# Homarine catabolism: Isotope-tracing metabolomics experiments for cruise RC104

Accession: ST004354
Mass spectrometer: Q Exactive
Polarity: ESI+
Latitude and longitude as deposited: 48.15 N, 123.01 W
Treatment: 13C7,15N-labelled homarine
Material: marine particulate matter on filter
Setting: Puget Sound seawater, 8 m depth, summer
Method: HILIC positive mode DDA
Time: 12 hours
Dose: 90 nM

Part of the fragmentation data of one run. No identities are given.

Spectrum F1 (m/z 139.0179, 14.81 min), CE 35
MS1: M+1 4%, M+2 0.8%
56.966 100
116.002 13
134.013 21

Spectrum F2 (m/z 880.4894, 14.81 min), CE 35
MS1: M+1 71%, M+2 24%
66.894 3
133.028 94
134.019 3
207.138 3
230.995 27
248.022 100
345.990 7
363.015 33
383.893 4
414.265 3
460.984 4
478.011 12
593.005 26
607.741 4
707.999 17
866.959 4

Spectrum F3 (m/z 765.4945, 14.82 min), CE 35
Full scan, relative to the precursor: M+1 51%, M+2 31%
116.907 2
133.028 100
184.798 3
230.995 26
248.022 97
269.724 3
363.016 26
416.292 3
478.010 21
593.004 22
708.001 3

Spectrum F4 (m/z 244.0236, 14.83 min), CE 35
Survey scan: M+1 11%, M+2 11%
82.015 4
100.025 39
118.035 31
179.981 39
197.992 100
202.997 15
221.008 19
244.024 3

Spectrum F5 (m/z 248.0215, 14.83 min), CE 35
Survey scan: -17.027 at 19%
76.108 7
114.144 6
133.028 31
213.846 100
213.859 16

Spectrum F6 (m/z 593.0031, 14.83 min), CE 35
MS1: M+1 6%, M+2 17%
50.926 3
69.907 3
75.923 2
75.925 2
75.980 3
76.014 2
77.998 2
133.028 90
148.102 3
215.760 15
215.774 12
230.995 23
248.022 100
305.665 3
321.833 3
363.016 9
368.244 3
374.813 2
380.983 3
484.705 3
574.714 3

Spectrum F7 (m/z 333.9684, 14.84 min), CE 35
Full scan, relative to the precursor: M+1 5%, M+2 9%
79.001 12
254.314 15
269.927 47
288.058 100
306.068 69
311.072 18
328.378 17

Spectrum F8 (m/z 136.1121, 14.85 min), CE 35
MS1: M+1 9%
121.089 2
136.112 100

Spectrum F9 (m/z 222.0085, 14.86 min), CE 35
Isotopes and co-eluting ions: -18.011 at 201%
58.066 43
83.903 44
107.049 64
109.869 46
119.036 48
163.039 44
166.087 41
178.123 39
180.982 47
198.993 100

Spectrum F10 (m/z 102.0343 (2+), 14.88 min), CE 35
53.937 7
55.461 7
56.966 80
58.066 30
59.061 16
59.846 7
60.958 100
63.863 8
63.903 8
67.511 37
69.181 7
69.260 7
72.081 10
73.947 8
74.061 47
74.097 58
76.516 31
79.019 99
85.026 8
88.024 75
90.526 18
97.008 32
99.531 9
100.283 7
105.507 8
108.464 9
115.703 9
116.596 7
128.010 8
178.317 7
179.694 7

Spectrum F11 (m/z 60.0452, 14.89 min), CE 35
60.045 90
60.058 34
60.065 100

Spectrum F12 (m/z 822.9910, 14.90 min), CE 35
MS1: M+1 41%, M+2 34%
133.028 83
213.885 25
230.995 27
248.022 100
345.990 9
363.016 60
460.984 2
478.009 11
593.004 8
707.996 2

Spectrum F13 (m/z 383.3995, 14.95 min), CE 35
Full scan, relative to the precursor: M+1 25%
52.653 16
59.276 13
61.326 13
69.383 13
72.333 15
75.418 16
75.420 16
84.926 14
96.719 14
108.701 14
123.557 14
130.188 16
157.815 16
159.432 14
195.428 16
218.115 100
252.599 17

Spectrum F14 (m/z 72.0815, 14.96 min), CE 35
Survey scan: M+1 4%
55.055 15
57.058 5
72.082 100

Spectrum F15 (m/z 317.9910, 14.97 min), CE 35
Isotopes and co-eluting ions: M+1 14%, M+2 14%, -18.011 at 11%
63.948 35
98.894 41
290.091 55
295.095 78
313.107 100

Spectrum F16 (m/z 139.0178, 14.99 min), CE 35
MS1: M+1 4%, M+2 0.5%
55.022 6
56.966 100
61.000 6
97.992 17
116.002 13
134.013 8

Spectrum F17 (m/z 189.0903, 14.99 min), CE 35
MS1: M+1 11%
56.915 86
103.931 100
106.905 93
171.138 97

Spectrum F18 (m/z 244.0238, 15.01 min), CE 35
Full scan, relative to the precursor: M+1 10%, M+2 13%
82.014 4
100.025 30
118.035 26
179.981 36
197.992 100
202.997 15
220.241 3
221.008 20
226.181 2

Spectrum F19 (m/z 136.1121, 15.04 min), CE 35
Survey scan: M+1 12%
121.089 2
136.112 100

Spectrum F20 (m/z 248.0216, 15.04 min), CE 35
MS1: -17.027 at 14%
54.952 28
66.999 28
67.071 28
75.893 37
133.028 100
185.068 32
217.744 33

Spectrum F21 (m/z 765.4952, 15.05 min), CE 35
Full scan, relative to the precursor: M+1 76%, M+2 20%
133.028 100
230.995 27
248.022 81
279.971 11
349.198 9
358.034 9
363.016 24
382.978 9
443.244 9
478.012 12
484.769 11
570.536 8
593.005 24

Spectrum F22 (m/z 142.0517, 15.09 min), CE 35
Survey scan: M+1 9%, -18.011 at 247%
51.071 42
60.949 46
67.017 62
96.053 100
118.967 98
128.128 50

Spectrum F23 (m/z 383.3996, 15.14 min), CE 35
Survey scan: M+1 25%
69.031 10
75.917 10
79.023 11
79.098 9
116.908 9
120.904 9
125.160 10
193.134 12
214.133 58
214.146 100
278.086 10

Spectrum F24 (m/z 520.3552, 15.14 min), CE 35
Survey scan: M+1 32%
108.148 28
122.159 24
196.920 25
227.023 27
244.738 29
251.047 85
301.753 29
307.108 61
363.172 100
431.817 35
475.295 42
508.686 31
520.352 28

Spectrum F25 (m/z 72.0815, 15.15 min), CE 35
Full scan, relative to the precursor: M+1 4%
53.039 1
55.055 16
57.058 6
72.082 100

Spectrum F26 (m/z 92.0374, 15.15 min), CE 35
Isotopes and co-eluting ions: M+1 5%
52.019 100
65.027 22
66.022 9
72.902 8

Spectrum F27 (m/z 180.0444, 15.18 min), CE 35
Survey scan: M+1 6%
56.966 57
90.018 3
97.992 18
100.025 6
114.077 2
116.002 55
118.035 6
120.090 3
134.013 100
139.018 7
140.140 2
152.023 27
157.029 11
174.985 5
180.044 3

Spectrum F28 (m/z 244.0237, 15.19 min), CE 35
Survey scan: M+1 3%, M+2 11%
82.015 4
100.025 33
118.035 26
179.981 36
197.992 100
198.113 3
202.998 15
219.177 7
221.008 22
226.181 4
244.025 2

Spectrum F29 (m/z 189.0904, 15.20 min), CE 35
53.185 76
54.182 74
64.181 80
66.650 88
72.409 100
72.538 82
75.497 88
78.851 82
84.895 78
180.228 90

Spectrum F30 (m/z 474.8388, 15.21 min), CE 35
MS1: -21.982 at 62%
59.069 18
198.070 24
251.047 84
307.109 57
348.849 80
363.173 100
366.860 41
419.235 27
428.806 73
446.818 21

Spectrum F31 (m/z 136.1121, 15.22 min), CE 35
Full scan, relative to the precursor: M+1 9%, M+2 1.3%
121.089 2
136.112 100

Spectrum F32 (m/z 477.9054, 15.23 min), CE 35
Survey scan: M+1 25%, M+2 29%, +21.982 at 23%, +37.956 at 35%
56.067 25
76.899 28
86.872 34
141.053 30
142.939 33
172.085 27
204.895 31
210.255 32
210.268 27
227.013 40
256.848 33
328.901 100
351.917 43
391.351 28
453.946 29

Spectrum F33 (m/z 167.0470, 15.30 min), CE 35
63.959 11
63.985 11
64.037 13
84.960 44
101.025 55
102.022 12
107.086 22
119.036 51
120.033 28
121.015 38
125.954 19
139.026 19
143.030 21
143.964 24
144.031 100
149.024 28
162.042 33
167.046 17

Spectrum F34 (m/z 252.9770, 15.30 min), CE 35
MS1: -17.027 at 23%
70.951 74
78.887 100
84.045 89
104.107 91
156.839 76
204.195 79
228.790 78

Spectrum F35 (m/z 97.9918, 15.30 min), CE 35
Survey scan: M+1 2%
56.966 100

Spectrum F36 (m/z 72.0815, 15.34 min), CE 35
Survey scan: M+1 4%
55.055 19
57.058 7
72.082 100

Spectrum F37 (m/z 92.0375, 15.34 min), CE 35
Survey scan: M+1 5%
52.019 100
65.027 29
66.022 13
74.061 10

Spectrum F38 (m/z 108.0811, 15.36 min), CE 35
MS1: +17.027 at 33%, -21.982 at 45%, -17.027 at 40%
86.099 2
104.943 2
108.081 100

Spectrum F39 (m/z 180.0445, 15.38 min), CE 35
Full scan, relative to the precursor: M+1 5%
56.966 53
62.048 2
68.950 2
72.911 2
76.021 2
88.022 2
97.992 22
100.025 4
116.002 57
118.035 5
120.081 2
120.105 2
134.013 100
138.089 2
139.018 5
152.023 27
157.029 12
164.810 2
174.985 12

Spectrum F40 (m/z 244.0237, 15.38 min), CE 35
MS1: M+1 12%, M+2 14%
71.086 3
82.014 5
84.103 2
100.025 34
101.996 2
105.956 2
118.035 33
131.085 2
135.875 2
152.069 3
179.958 2
179.981 43
197.992 100
202.997 21
205.935 3
215.956 6
218.860 13
221.008 18
226.108 4
226.180 7
233.967 5
238.935 3
238.972 4
